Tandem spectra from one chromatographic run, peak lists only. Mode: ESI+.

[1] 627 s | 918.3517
```
mz 611.8869 intensity 2
mz 611.9343 intensity 1
mz 612.8839 intensity 22
mz 613.8893 intensity 100
mz 614.8962 intensity 22
mz 615.8948 intensity 1
mz 915.4169 intensity 2
mz 918.3489 intensity 97
```

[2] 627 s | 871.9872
```
mz 184.0732 intensity 100
mz 185.0763 intensity 7
mz 573.5034 intensity 8
mz 574.4827 intensity 9
mz 575.4971 intensity 4
mz 599.4974 intensity 4
mz 600.4899 intensity 5
mz 601.5257 intensity 10
mz 687.6271 intensity 8
mz 854.6902 intensity 6
mz 854.7391 intensity 6
```

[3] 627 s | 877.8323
```
mz 575.5017 intensity 13
mz 576.5068 intensity 47
mz 577.5103 intensity 89
mz 578.5164 intensity 100
mz 579.5250 intensity 62
mz 580.5284 intensity 51
mz 601.5153 intensity 8
mz 602.5215 intensity 38
mz 603.5250 intensity 78
mz 604.5296 intensity 75
mz 605.5388 intensity 12
mz 606.5392 intensity 10
mz 842.7584 intensity 3
mz 860.7686 intensity 26
```

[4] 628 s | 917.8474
```
mz 611.8770 intensity 3
mz 612.8845 intensity 39
mz 613.8909 intensity 100
mz 614.8947 intensity 13
mz 915.4271 intensity 1
```

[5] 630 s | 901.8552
```
mz 263.2371 intensity 8
mz 578.5215 intensity 13
mz 599.5024 intensity 26
mz 600.5056 intensity 37
mz 601.5162 intensity 76
mz 602.5198 intensity 100
mz 603.5325 intensity 58
mz 604.5352 intensity 71
mz 605.5531 intensity 8
mz 606.5493 intensity 15
mz 628.5374 intensity 18
mz 866.7677 intensity 15
mz 884.7759 intensity 76
mz 898.9272 intensity 8
```

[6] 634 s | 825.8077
```
mz 239.2363 intensity 2
mz 523.4714 intensity 2
mz 524.4730 intensity 3
mz 551.5029 intensity 61
mz 552.5065 intensity 100
mz 579.5350 intensity 1
mz 580.5325 intensity 3
```

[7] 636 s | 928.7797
```
mz 184.0724 intensity 3
mz 601.5164 intensity 36
mz 603.5342 intensity 39
mz 604.5397 intensity 4
mz 605.5399 intensity 9
mz 606.5505 intensity 13
mz 607.5563 intensity 13
mz 626.5223 intensity 5
mz 627.5239 intensity 9
mz 628.5405 intensity 6
mz 629.5489 intensity 100
mz 631.5646 intensity 33
mz 893.7921 intensity 3
mz 911.8022 intensity 29
```

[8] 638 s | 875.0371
```
mz 184.0728 intensity 12
mz 185.0760 intensity 2
mz 263.2348 intensity 2
mz 265.2527 intensity 2
mz 573.4767 intensity 2
mz 575.5018 intensity 100
mz 576.5052 intensity 3
mz 577.5180 intensity 66
mz 601.5179 intensity 72
mz 602.5250 intensity 2
mz 603.5317 intensity 26
mz 689.6434 intensity 15
mz 690.6448 intensity 2
mz 857.7559 intensity 11
```

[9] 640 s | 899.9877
```
mz 184.0731 intensity 17
mz 577.5167 intensity 3
mz 578.5269 intensity 5
mz 599.5026 intensity 32
mz 600.5054 intensity 65
mz 601.5179 intensity 55
mz 602.5195 intensity 100
mz 603.5296 intensity 10
mz 604.5404 intensity 8
mz 864.7618 intensity 4
mz 882.7623 intensity 47
```

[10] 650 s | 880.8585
```
mz 265.2527 intensity 1
mz 551.5012 intensity 1
mz 552.5051 intensity 2
mz 553.5080 intensity 2
mz 577.5180 intensity 29
mz 578.5215 intensity 84
mz 579.5257 intensity 100
mz 580.5362 intensity 68
mz 581.5396 intensity 71
mz 605.5493 intensity 23
mz 606.5529 intensity 78
mz 607.5562 intensity 91
mz 863.7917 intensity 5
mz 878.0076 intensity 3
```

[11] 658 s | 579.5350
```
mz 301.1408 intensity 100
mz 579.5329 intensity 31
```

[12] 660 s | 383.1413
```
mz 103.1299 intensity 1
mz 104.9909 intensity 2
mz 157.1032 intensity 2
mz 300.1849 intensity 1
mz 301.1411 intensity 100
mz 383.1433 intensity 11
```

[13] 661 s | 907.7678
```
mz 265.2516 intensity 1
mz 562.5634 intensity 1
mz 577.5181 intensity 11
mz 578.5228 intensity 17
mz 579.5343 intensity 6
mz 580.5374 intensity 11
mz 605.5497 intensity 73
mz 606.5532 intensity 100
mz 607.5653 intensity 41
mz 608.5680 intensity 64
mz 633.5818 intensity 13
mz 634.5853 intensity 28
mz 890.8257 intensity 5
mz 904.9477 intensity 4
```

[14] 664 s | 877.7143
```
mz 575.4893 intensity 2
mz 576.5024 intensity 7
mz 577.5172 intensity 55
mz 578.5219 intensity 100
mz 579.5247 intensity 2
mz 580.5329 intensity 4
mz 603.5320 intensity 31
mz 604.5366 intensity 61
mz 606.5482 intensity 2
mz 860.7726 intensity 6
mz 874.9956 intensity 2
```

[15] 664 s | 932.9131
```
mz 265.2518 intensity 2
mz 575.5001 intensity 7
mz 577.5148 intensity 9
mz 603.5333 intensity 59
mz 605.5483 intensity 54
mz 607.5676 intensity 2
mz 631.5652 intensity 60
mz 633.5794 intensity 100
mz 635.5963 intensity 10
mz 659.5952 intensity 14
mz 661.6102 intensity 4
mz 915.8356 intensity 9
mz 929.8771 intensity 4
```

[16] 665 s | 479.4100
```
mz 88.1128 intensity 100
mz 89.1167 intensity 27
mz 338.2821 intensity 3
mz 339.2875 intensity 4
```

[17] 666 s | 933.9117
```
mz 575.5005 intensity 8
mz 576.5057 intensity 12
mz 603.5331 intensity 32
mz 604.5383 intensity 57
mz 605.5505 intensity 16
mz 606.5511 intensity 30
mz 631.5637 intensity 22
mz 632.5681 intensity 44
mz 633.5809 intensity 48
mz 634.5847 intensity 100
mz 635.5922 intensity 10
mz 636.5992 intensity 18
mz 660.5978 intensity 17
mz 916.8483 intensity 6
```

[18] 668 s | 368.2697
```
mz 88.1130 intensity 100
mz 89.1158 intensity 43
mz 90.0977 intensity 1
mz 90.1191 intensity 12
mz 101.0641 intensity 1
mz 102.0899 intensity 2
mz 102.1329 intensity 1
mz 161.1277 intensity 2
mz 199.9637 intensity 3
mz 281.1036 intensity 3
mz 307.9482 intensity 2
mz 323.3028 intensity 2
mz 350.3428 intensity 2
mz 368.2699 intensity 45
```

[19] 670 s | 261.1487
```
mz 81.0691 intensity 43
mz 98.9750 intensity 100
mz 99.9784 intensity 57
mz 140.0082 intensity 67
mz 141.0049 intensity 34
mz 159.9973 intensity 24
mz 160.0348 intensity 24
mz 178.0580 intensity 25
mz 200.9270 intensity 27
mz 201.0621 intensity 13
mz 242.9657 intensity 59
mz 244.1435 intensity 59
```

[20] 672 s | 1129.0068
```
mz 551.5067 intensity 2
mz 573.4824 intensity 5
mz 575.5036 intensity 12
mz 577.5159 intensity 9
mz 599.4984 intensity 4
mz 601.5181 intensity 4
mz 603.5261 intensity 3
mz 827.7117 intensity 1
mz 829.7092 intensity 3
mz 829.7429 intensity 7
mz 831.7279 intensity 2
mz 855.7415 intensity 29
mz 1111.9979 intensity 3
mz 1129.0111 intensity 100
```

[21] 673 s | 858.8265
```
mz 184.0719 intensity 26
mz 559.4821 intensity 2
mz 559.5412 intensity 24
mz 561.5565 intensity 42
mz 563.5844 intensity 2
mz 587.5839 intensity 4
mz 673.6093 intensity 5
mz 717.6787 intensity 6
mz 773.5197 intensity 2
mz 841.7709 intensity 2
mz 841.7873 intensity 6
mz 858.8155 intensity 100
```

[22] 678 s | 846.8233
```
mz 184.0720 intensity 27
mz 185.0742 intensity 5
mz 547.4717 intensity 36
mz 547.5405 intensity 11
mz 549.4879 intensity 53
mz 549.5577 intensity 27
mz 573.4875 intensity 53
mz 573.5555 intensity 19
mz 575.4983 intensity 92
mz 575.5731 intensity 5
mz 601.5143 intensity 19
mz 661.6056 intensity 100
mz 788.6235 intensity 32
mz 829.7266 intensity 15
```

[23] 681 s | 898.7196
```
mz 184.0730 intensity 7
mz 577.5209 intensity 4
mz 599.5028 intensity 69
mz 601.5170 intensity 100
mz 603.5370 intensity 9
mz 625.5198 intensity 3
mz 713.6528 intensity 4
mz 863.7369 intensity 3
mz 881.7537 intensity 39
mz 895.8900 intensity 3
```

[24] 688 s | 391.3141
```
mz 57.0728 intensity 2
mz 71.0869 intensity 3
mz 113.1329 intensity 3
mz 121.0283 intensity 2
mz 149.0232 intensity 100
mz 167.0338 intensity 13
mz 261.1490 intensity 3
mz 279.1592 intensity 8
```

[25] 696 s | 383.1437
```
mz 102.1268 intensity 1
mz 301.1404 intensity 100
mz 383.1446 intensity 10
```

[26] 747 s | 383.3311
```
mz 300.1883 intensity 1
mz 301.1404 intensity 100
mz 383.3284 intensity 57
```

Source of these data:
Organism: Mus musculus
Strain: C57BL/6
Material: sciatic nerve
Treatment: high-fat diet plus streptozotocin
Time: 16 weeks of age
Project: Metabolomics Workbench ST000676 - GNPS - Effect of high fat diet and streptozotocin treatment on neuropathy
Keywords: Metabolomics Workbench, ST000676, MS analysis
